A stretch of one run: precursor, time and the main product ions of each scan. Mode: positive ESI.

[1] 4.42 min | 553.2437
536.0622 3
535.3530 14
534.3074 3
526.8646 2
517.1408 3
513.4977 3
511.4590 2
510.7647 2
509.9638 3
509.0034 4
496.1222 2
495.1200 100
493.0515 11
471.1988 3
468.8614 2
455.3090 3
339.1658 2

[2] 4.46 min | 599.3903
541.2184 3
499.2846 52
467.4146 18
459.3729 5
385.2355 20
302.1904 14
298.1674 100
216.1216 32
184.1235 57
166.1205 4
159.1196 2

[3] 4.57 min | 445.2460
436.8147 4
429.0903 92
427.2891 100
417.4903 3
409.3627 29
402.3344 2
401.0584 8
399.4020 7
391.3807 7
387.1113 18
385.1988 13
382.4018 2
374.1656 2
363.0092 4
360.2690 5
354.2731 4
343.2414 3
341.1049 3
305.1158 4
301.3644 3
271.1086 3
168.9460 3

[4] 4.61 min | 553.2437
536.7247 5
536.0373 7
535.3614 17
534.7067 7
527.0660 5
517.2012 5
513.0007 4
511.3326 3
509.0735 14
506.4946 3
495.8169 12
495.1212 100
493.7369 6
493.0835 10
491.7755 4
487.2137 2
483.1893 2
474.3247 2
471.0114 4
469.1609 4
468.1082 4
435.2997 3
409.1039 4
405.3239 4
382.1167 2
371.3452 2

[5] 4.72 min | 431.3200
431.3156 88
413.3047 55
395.2946 100
377.2847 22
371.1630 7
367.2991 29
320.9194 5
319.9505 2
317.2466 5
297.2221 12
295.2233 2
269.1904 14
229.1585 3
215.1434 3
210.9499 19
208.9533 30
189.1629 2
177.1275 19
173.1330 3
147.9242 2
128.9539 2
109.1007 4
107.0853 2
106.1452 2
98.9840 78
97.0647 20
95.0846 3

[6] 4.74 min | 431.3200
413.2499 81
395.2914 100
377.2237 12
373.0664 2
372.1184 2
371.2157 4
320.9527 19
318.9075 10
317.3218 2
269.1448 3
209.1260 3

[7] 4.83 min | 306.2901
296.1234 8
290.0457 14
289.1172 78
288.2928 100
274.2208 10
271.1657 11
266.7710 6
265.1541 13
264.2141 19
262.1638 32
250.1321 35
249.0938 16
247.9795 26
247.3015 12
243.1246 7
236.2757 17
235.2083 8
228.9250 7
224.1956 7
220.9572 73
207.2357 33
193.1167 5
186.1982 6
179.1841 18
176.2215 12
168.9352 9
160.8878 5
153.0327 7
140.0987 5
125.8319 7
125.1171 33

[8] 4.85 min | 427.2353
418.4483 9
410.0897 13
409.2941 90
404.2183 5
400.9666 15
391.4178 11
386.8105 5
386.1411 13
385.0900 17
383.2287 9
381.3336 14
369.7702 3
368.7120 32
367.3020 14
366.6592 11
360.8650 4
355.2142 11
344.9967 13
342.8910 4
341.9254 7
334.1837 5
315.2719 4
311.1722 9
295.0880 3
287.2119 26
269.1481 100
268.0086 3
255.1903 5
220.1829 7
207.1079 5
203.1652 5
173.1581 4
147.0812 5
141.1403 4
129.0578 12
111.0501 10

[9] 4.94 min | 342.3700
342.3731 100
214.9529 1
128.9530 1

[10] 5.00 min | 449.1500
449.1488 100
431.3505 2
413.3422 3
393.0861 94
337.0236 31
260.9923 38
147.1165 4
128.9531 4

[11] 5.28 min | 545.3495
536.4330 9
528.1252 41
527.1573 100
524.8972 6
517.2563 18
512.4272 9
509.2885 11
505.9439 7
505.0697 5
502.0235 6
501.2217 31
500.1245 9
491.5889 9
489.1542 12
488.4621 8
487.2637 31
485.1501 47
478.1888 5
462.3074 8
460.9642 7
459.9840 9
442.9498 6
437.4355 5
431.3356 9
428.2200 7
419.3898 9
417.3315 5
415.2491 14
403.2409 10
391.1799 7
387.1566 7
385.2986 11
375.1288 15
358.2371 7
322.9886 19
304.3183 5

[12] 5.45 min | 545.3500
536.3416 9
528.3604 14
527.3213 100
519.1315 8
517.3597 9
513.1561 7
508.4499 5
505.0420 6
504.0782 8
503.2423 5
501.2143 9
489.0746 8
488.0928 9
487.2227 67
486.4919 14
485.1160 38
473.2531 5
463.4767 12
460.7623 9
456.3824 5
445.0853 7
443.0326 12
442.0974 10
435.0906 5
433.3459 8
419.2517 5
417.7237 15
405.3577 6
387.1591 5
375.2544 8
371.2875 8
345.1628 15
323.3374 5
278.1453 5
196.7769 7
184.0717 10

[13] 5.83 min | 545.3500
528.1699 4
527.1705 100
520.3965 5
518.9341 4
504.9245 6
504.1636 7
501.4241 6
487.1832 28
486.1461 9
485.1996 17
483.2315 8
469.5031 6
463.0870 16
460.0066 22
455.1801 6
451.3673 8
445.1462 6
427.8197 3
405.3973 4
393.1135 4
387.1013 7
377.2278 4
375.2437 15
361.4092 3
359.1718 10
357.2911 6
346.2374 4
345.0647 15
323.1017 5
300.9843 4
295.1445 3
227.1244 4
187.0881 4
184.8788 6
184.0397 5
123.0800 7

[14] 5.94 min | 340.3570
322.3612 2
186.2155 35
155.1340 100
99.0934 3

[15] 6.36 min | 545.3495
536.5280 3
528.0131 8
527.2855 96
509.0561 3
501.1485 3
488.1312 3
487.2378 6
486.2458 4
485.0880 2
460.0734 2
346.0883 2
345.1269 3
185.0578 23
184.0131 100
124.9682 2

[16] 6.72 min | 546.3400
546.3447 18
528.3351 8
503.2114 3
485.2029 9
186.0778 23
185.0771 36
184.0733 100
167.9793 5
124.9993 3
105.1101 12
104.1068 38

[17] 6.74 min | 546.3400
529.4203 12
528.3917 95
527.3982 100
526.4545 4
485.3250 3
186.1119 5
185.0997 13
184.0843 40

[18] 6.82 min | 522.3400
522.3455 19
504.3352 10
339.2809 3
186.0779 25
185.0772 39
184.0735 100
106.1105 2
105.1101 12
104.1069 43

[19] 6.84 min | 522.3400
504.3711 100
503.3832 49
502.3792 4
186.0819 7
185.0572 14
184.0498 34

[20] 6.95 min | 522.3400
522.3459 23
504.4112 5
504.3352 10
503.4106 7
486.4021 9
485.3971 9
479.2138 3
468.3925 11
467.3903 5
461.2038 62
458.4075 17
457.4049 13
359.2950 2
186.0779 27
185.9911 3
185.0771 37
184.0734 100
167.9798 18
111.0438 5
105.1102 11
104.1068 35

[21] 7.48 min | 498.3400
498.3466 14
480.3359 6
479.3328 6
186.0779 14
185.0772 33
184.0735 100
105.1102 10
104.1069 37

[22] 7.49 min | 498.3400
480.2774 24
479.4541 100
478.8274 4
185.0677 12
184.1105 34

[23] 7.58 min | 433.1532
415.3401 11
377.0647 100
335.1390 48
321.0028 34
279.0721 33
271.1791 8
244.9784 13
226.9820 2
223.0195 10
215.0929 13
187.0723 2
159.0879 3

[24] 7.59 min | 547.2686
529.4247 3
529.3425 7
528.3455 5
487.2647 3
185.0770 15
184.0734 100
165.0931 2
146.9819 3
133.0853 5
105.1105 5
104.1069 42

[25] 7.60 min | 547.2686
538.7555 3
530.4251 22
529.4478 100
528.4004 51
511.5286 7
495.7130 6
491.3042 27
490.4273 3
489.3110 3
488.3158 3
487.4031 7
486.4222 2
389.3484 3
184.9454 4
184.0414 21

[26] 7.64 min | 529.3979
512.1811 21
511.4756 100
184.9991 2
184.1251 42

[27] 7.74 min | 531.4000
531.4016 20
513.3931 11
186.0778 25
185.0771 37
184.0734 100
106.1105 2
105.1101 13
104.1068 40

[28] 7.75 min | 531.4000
513.4065 92
512.4284 100
511.4616 5
186.0233 6
185.0214 14
184.0477 41

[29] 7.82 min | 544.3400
544.3376 18
485.2641 100
339.2898 2
146.9820 4
104.1069 41

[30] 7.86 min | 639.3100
639.3114 15
583.2496 100
582.2466 20
527.1868 29
526.1846 13
470.1224 2
395.0919 7
394.0899 7
393.0873 4
339.0298 2
338.0270 3
337.0240 3

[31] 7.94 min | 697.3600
680.4284 6
679.5111 23
676.7718 6
669.0751 2
667.8196 6
666.4129 3
660.3946 17
659.3963 46
654.7641 2
653.4451 3
650.4834 3
639.3777 8
638.3497 27
637.3237 100
636.4999 11
635.5130 3
615.2454 7
601.5369 2
599.5816 3
593.2886 3
582.4510 3
539.8527 2
531.3871 3
524.4278 3
523.5474 2
475.2474 3
473.5380 6
419.3815 2
383.2696 4
381.2437 3
371.2280 3
349.2807 5
327.2675 2
325.2124 7
309.1909 3
306.2119 3

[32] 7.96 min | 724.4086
715.8741 14
707.5992 70
706.6606 100
705.9779 30
704.7230 9
698.5240 23
691.8271 6
690.5231 9
680.0096 16
674.9594 18
667.4713 12
666.5828 17
665.5880 41
664.6865 36
663.3432 32
659.2140 13
652.4260 7
647.9918 12
639.6705 24
638.4116 16
637.2739 33
625.5090 7
621.2484 44
617.8048 22
606.8393 7
562.4259 6
549.6772 7
544.2595 8
533.3297 7
483.6685 8
477.0842 6
423.3741 16
375.7717 10
370.2399 7
309.2432 12
255.1844 6

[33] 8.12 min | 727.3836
727.3830 9
670.3350 13
669.3312 100
645.4344 3
614.2741 9
613.2694 75
557.2059 19
426.1616 3
425.1585 26
370.2038 2
369.1822 32
325.2119 3
313.1201 5
128.9536 65

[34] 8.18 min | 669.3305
669.3307 46
613.2692 99
557.2065 55
501.1442 4
383.1984 3
369.1825 100
353.1879 3
339.1720 3
313.1203 29
283.1097 11
245.0939 7
227.0471 2
189.0314 2
181.0263 16

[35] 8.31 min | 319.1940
319.1949 100
302.2038 4
301.2777 48
291.3223 7
284.0777 2
283.2712 4
278.1339 7
277.1640 4
275.2855 7
273.2462 4
260.9824 4
259.2341 4
256.2488 2
255.2117 2
248.9810 3
247.1155 7
237.0743 3
234.9401 2
234.2241 2
231.2317 5
223.0023 1
217.0584 4
209.0595 5
205.2362 4
203.2524 3
197.1957 2
191.1206 12
177.2287 6
163.1751 2
159.0696 2
151.1094 18
137.0633 4
133.0665 7
119.1589 1
109.1440 5
89.0650 3

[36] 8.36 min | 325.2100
307.3383 100
295.3618 2
293.2766 4
290.8359 2
290.0813 5
281.0170 5
280.2645 5
267.1841 4
266.2049 9
265.2941 15
263.1005 2
254.8469 3
253.2906 10
243.2119 6
240.8329 6
226.8664 3
219.2629 5
213.1414 2
210.2496 16
209.2176 7
191.0349 3
151.0170 4
149.1857 2
141.1751 4
137.1471 5
133.0710 2
128.9040 7
124.0843 3
123.0787 7
111.0864 5

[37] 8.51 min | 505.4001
497.5688 6
496.8340 14
489.1793 4
488.3616 4
487.4409 100
486.5135 7
469.4945 48
463.2956 3
461.4736 4
460.6617 5
459.4170 13
451.5225 7
449.3596 3
447.2122 6
446.2122 4
445.2766 18
423.1184 6
421.2616 3
420.1198 2
407.3414 4
399.4897 3
393.0582 9
389.3862 6
385.0323 3
375.2998 4
373.3335 3
371.2347 4
361.2516 2
357.3512 5
347.2318 2
343.3699 6
313.2310 2
309.1832 4
281.1415 2
244.8548 3
195.1825 2

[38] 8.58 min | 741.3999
683.3500 100
661.4816 15
659.9298 10
659.4084 10
656.4258 39
635.0477 9
627.2846 56
522.3382 50
521.3391 25
443.2058 12
409.9185 10
369.1811 22
331.8964 11
310.2834 36
309.2796 78
304.1719 17
303.1652 25
292.2053 13
230.0507 13
224.1288 9
220.1790 36
219.1748 52
170.0548 19
138.0103 11
128.9536 48
103.9724 11

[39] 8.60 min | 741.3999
724.6025 10
723.3978 9
715.1794 3
705.4014 4
697.3564 4
683.4257 100
682.4625 7
681.3944 7
659.4506 13
656.5228 7
655.8364 4
522.4427 12
521.3793 5
310.3433 3
309.3508 3

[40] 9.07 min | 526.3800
526.3773 30
508.3667 15
258.1109 2
186.0778 26
185.0771 41
184.0733 100
105.1101 15
104.1068 43

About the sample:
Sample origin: Homo sapiens
Instrument: LTQ Velos ETD
Sample: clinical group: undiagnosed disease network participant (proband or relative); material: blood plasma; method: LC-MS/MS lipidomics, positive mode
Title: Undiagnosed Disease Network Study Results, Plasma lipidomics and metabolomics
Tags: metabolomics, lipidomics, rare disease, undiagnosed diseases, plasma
